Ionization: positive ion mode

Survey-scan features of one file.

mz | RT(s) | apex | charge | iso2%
552.544 | 1043 | 1.6e2 | - | -
622.615 | 1043 | 1.4e2 | 1 | -
556.457 | 1043 | 1.3e2 | - | -
608.602 | 1044 | 1.5e2 | - | -
560.501 | 1044 | 1.4e2 | - | -
588.534 | 1044 | 1.3e2 | - | -
526.433 | 1044 | 1.7e2 | - | -
618.577 | 1045 | 1.6e2 | - | -
510.494 | 1045 | 1.2e2 | 1 | -
658.520 | 1046 | 1.6e2 | - | -
860.671 | 1046 | 1.4e2 | 1 | -
816.640 | 1046 | 1.8e2 | 1 | -
759.226 | 1046 | 1.5e2 | - | -
760.224 | 1047 | 1.3e2 | 1 | -
551.519 | 1047 | 1.2e2 | - | -
772.616 | 1048 | 2.4e2 | 1 | -
758.225 | 1048 | 2.0e2 | - | -
614.500 | 1048 | 1.9e2 | - | -
524.507 | 1048 | 1.4e2 | - | -
496.450 | 1048 | 1.4e2 | - | -
528.419 | 1049 | 2.3e2 | - | -
538.521 | 1049 | 1.6e2 | - | -
588.542 | 1049 | 1.3e2 | - | -
489.381 | 1049 | 1.7e2 | - | -
700.585 | 1049 | 1.5e2 | - | -
536.512 | 1049 | 1.5e2 | - | -
508.467 | 1049 | 1.3e2 | - | -
728.594 | 1050 | 2.8e2 | 1 | 24
698.222 | 1050 | 2.5e2 | 1 | -
687.205 | 1050 | 1.8e2 | 1 | -
601.506 | 1050 | 1.3e2 | - | -
684.205 | 1051 | 7.1e2 | 1 | 57
570.466 | 1051 | 2.0e2 | - | -
685.567 | 1051 | 1.7e2 | - | -
686.594 | 1051 | 1.3e2 | - | -
684.571 | 1051 | 3.1e2 | 1 | -
700.220 | 1051 | 1.5e2 | - | -
482.409 | 1051 | 1.4e2 | - | -
698.594 | 1051 | 1.4e2 | 1 | -
578.555 | 1052 | 1.8e2 | - | -
640.540 | 1052 | 2.9e2 | 1 | -
620.596 | 1052 | 1.7e2 | - | -
602.546 | 1053 | 1.5e2 | - | -
656.565 | 1053 | 1.3e2 | - | -
596.511 | 1054 | 2.4e2 | 1 | 36
600.504 | 1054 | 1.5e2 | - | -
579.536 | 1054 | 1.4e2 | - | -
601.496 | 1054 | 1.6e2 | - | -
557.455 | 1054 | 1.5e2 | - | -
396.336 | 1054 | 1.3e2 | - | -
508.465 | 1055 | 1.9e2 | - | -
522.484 | 1055 | 1.6e2 | - | -
482.426 | 1055 | 1.6e2 | - | -
586.492 | 1055 | 1.5e2 | - | -
523.478 | 1055 | 1.4e2 | - | -
700.579 | 1055 | 1.3e2 | - | -
102.128 | 1055 | 2.0e2 | - | -
636.630 | 1055 | 1.3e2 | - | -
510.488 | 1055 | 1.2e2 | - | -
469.387 | 1056 | 1.8e2 | - | -
513.413 | 1056 | 1.7e2 | 1 | -
608.607 | 1056 | 1.3e2 | - | -
144.980 | 1056 | 5.8e2 | 1 | 60
580.562 | 1056 | 1.6e2 | - | -
538.528 | 1056 | 1.3e2 | - | -
401.287 | 1057 | 2.4e2 | 1 | -
357.261 | 1057 | 2.0e2 | 1 | -
634.613 | 1057 | 1.5e2 | - | -
489.343 | 1057 | 1.3e2 | - | -
445.318 | 1057 | 2.0e2 | - | -
531.431 | 1058 | 1.4e2 | - | -
522.489 | 1058 | 1.5e2 | - | -
529.424 | 1059 | 1.4e2 | - | -
473.361 | 1059 | 1.2e2 | - | -
790.249 | 1060 | 1.4e2 | 1 | 85
620.607 | 1060 | 1.3e2 | - | -
454.380 | 1061 | 2.2e2 | - | -
572.465 | 1061 | 2.0e2 | - | -
618.586 | 1061 | 1.6e2 | - | -
570.472 | 1061 | 1.5e2 | - | -
600.506 | 1061 | 1.5e2 | - | -
572.459 | 1061 | 1.8e2 | - | -
562.518 | 1062 | 1.6e2 | - | -
487.380 | 1062 | 1.4e2 | - | -
603.525 | 1062 | 1.3e2 | - | -
561.492 | 1062 | 1.2e2 | - | -
608.600 | 1062 | 1.7e2 | - | -
594.584 | 1062 | 1.6e2 | - | -
574.512 | 1062 | 1.4e2 | - | -
556.456 | 1062 | 1.3e2 | - | -
566.545 | 1063 | 1.8e2 | 1 | -
622.618 | 1063 | 1.6e2 | - | -
532.476 | 1063 | 1.2e2 | - | -
445.323 | 1063 | 1.6e2 | - | -
538.524 | 1063 | 1.6e2 | 1 | -
542.437 | 1063 | 1.5e2 | - | -
410.349 | 1064 | 2.0e2 | - | -
549.499 | 1064 | 1.5e2 | - | -
441.362 | 1064 | 1.4e2 | - | -
512.416 | 1064 | 1.2e2 | - | -
578.553 | 1064 | 1.8e2 | - | -
536.509 | 1064 | 1.6e2 | - | -
485.385 | 1064 | 1.5e2 | - | -
465.410 | 1064 | 1.4e2 | - | -
543.447 | 1064 | 1.3e2 | - | -
549.510 | 1064 | 1.3e2 | - | -
586.487 | 1065 | 1.6e2 | - | -
521.468 | 1065 | 1.3e2 | - | -
520.472 | 1065 | 1.3e2 | - | -
557.457 | 1065 | 1.3e2 | - | -
560.507 | 1065 | 1.2e2 | - | -
482.417 | 1065 | 1.7e2 | - | -
468.400 | 1065 | 1.6e2 | - | -
587.500 | 1065 | 1.4e2 | - | -
563.510 | 1065 | 1.3e2 | - | -
487.385 | 1065 | 1.3e2 | - | -
479.424 | 1065 | 1.2e2 | - | -
579.539 | 1065 | 1.2e2 | - | -
614.499 | 1066 | 2.2e2 | - | -
548.505 | 1066 | 1.6e2 | - | -
594.590 | 1066 | 1.5e2 | - | -
561.501 | 1066 | 1.4e2 | - | -
534.482 | 1066 | 1.3e2 | - | -
455.384 | 1066 | 1.3e2 | - | -
493.443 | 1066 | 1.3e2 | - | -
517.437 | 1066 | 1.3e2 | - | -
475.395 | 1066 | 1.2e2 | - | -
699.511 | 1066 | 1.2e2 | - | -
528.418 | 1066 | 2.1e2 | - | -
529.429 | 1066 | 1.6e2 | - | -
573.479 | 1066 | 1.6e2 | - | -
604.570 | 1066 | 1.5e2 | - | -
503.423 | 1066 | 1.5e2 | - | -
585.489 | 1066 | 1.3e2 | - | -
519.450 | 1066 | 1.3e2 | - | -
507.458 | 1067 | 1.4e2 | - | -
535.483 | 1067 | 1.3e2 | - | -
602.551 | 1067 | 1.3e2 | - | -
527.849 | 1068 | 2.9e2 | 1 | -
486.822 | 1068 | 4.7e2 | 1 | 88
490.813 | 1069 | 1.6e3 | 1 | -
449.789 | 1069 | 7.9e2 | - | -
334.876 | 1069 | 6.8e2 | - | -
467.800 | 1069 | 6.1e2 | - | -
190.980 | 1069 | 5.4e2 | - | -
564.671 | 1069 | 4.6e2 | - | -
143.960 | 1069 | 4.4e2 | - | -
494.812 | 1069 | 3.8e2 | - | -
451.795 | 1069 | 2.0e2 | - | -
447.795 | 1069 | 1.5e2 | - | -
445.796 | 1069 | 1.3e2 | - | -
306.875 | 1069 | 8.7e2 | - | -
102.508 | 1069 | 6.6e2 | - | -
139.925 | 1069 | 6.4e2 | - | -
103.508 | 1069 | 4.7e2 | - | -
192.979 | 1069 | 4.2e2 | - | -
112.017 | 1069 | 4.1e2 | - | -
152.954 | 1069 | 3.5e2 | - | -
104.507 | 1069 | 3.2e2 | - | -
194.978 | 1069 | 3.1e2 | - | -
107.962 | 1069 | 3.0e2 | - | -
109.962 | 1069 | 2.3e2 | - | -
140.998 | 1069 | 2.0e2 | - | -
132.959 | 1069 | 1.4e2 | - | -
150.962 | 1069 | 1.3e2 | - | -
111.017 | 1070 | 7.9e2 | - | -
141.922 | 1070 | 6.6e2 | 1 | 65
180.952 | 1070 | 6.3e2 | - | -
153.950 | 1070 | 6.2e2 | - | -
123.959 | 1070 | 2.5e2 | - | -
241.885 | 1070 | 1.8e2 | - | -
145.925 | 1070 | 1.5e2 | - | -
223.989 | 1070 | 2.4e2 | - | -
172.955 | 1071 | 6.6e2 | - | -
131.931 | 1071 | 4.0e2 | - | -
144.984 | 1071 | 2.2e2 | - | -
149.954 | 1073 | 3.6e2 | - | -
110.018 | 1074 | 4.3e2 | - | -
151.952 | 1074 | 2.2e2 | - | -
182.983 | 1074 | 5.4e2 | 1 | -
158.960 | 1075 | 6.8e2 | - | -
128.952 | 1075 | 2.6e2 | - | -
295.882 | 1075 | 2.0e2 | - | -
303.883 | 1075 | 1.4e2 | - | -
297.880 | 1075 | 1.3e2 | 1 | -
258.884 | 1076 | 3.3e2 | - | -
299.889 | 1076 | 1.6e2 | - | -
130.967 | 1076 | 3.3e2 | 1 | -
142.964 | 1076 | 1.4e2 | - | -
114.968 | 1076 | 1.3e2 | - | -
111.977 | 1077 | 2.0e2 | - | -
113.959 | 1077 | 8.1e2 | - | -
141.954 | 1078 | 9.2e2 | - | -
154.989 | 1078 | 4.6e2 | 1 | -
287.888 | 1078 | 3.8e2 | - | -
159.969 | 1079 | 1.7e2 | - | -
139.965 | 1081 | 1.5e2 | - | -
363.789 | 1081 | 1.4e2 | - | -
111.972 | 1082 | 1.7e2 | - | -
246.863 | 1083 | 2.6e2 | 1 | -
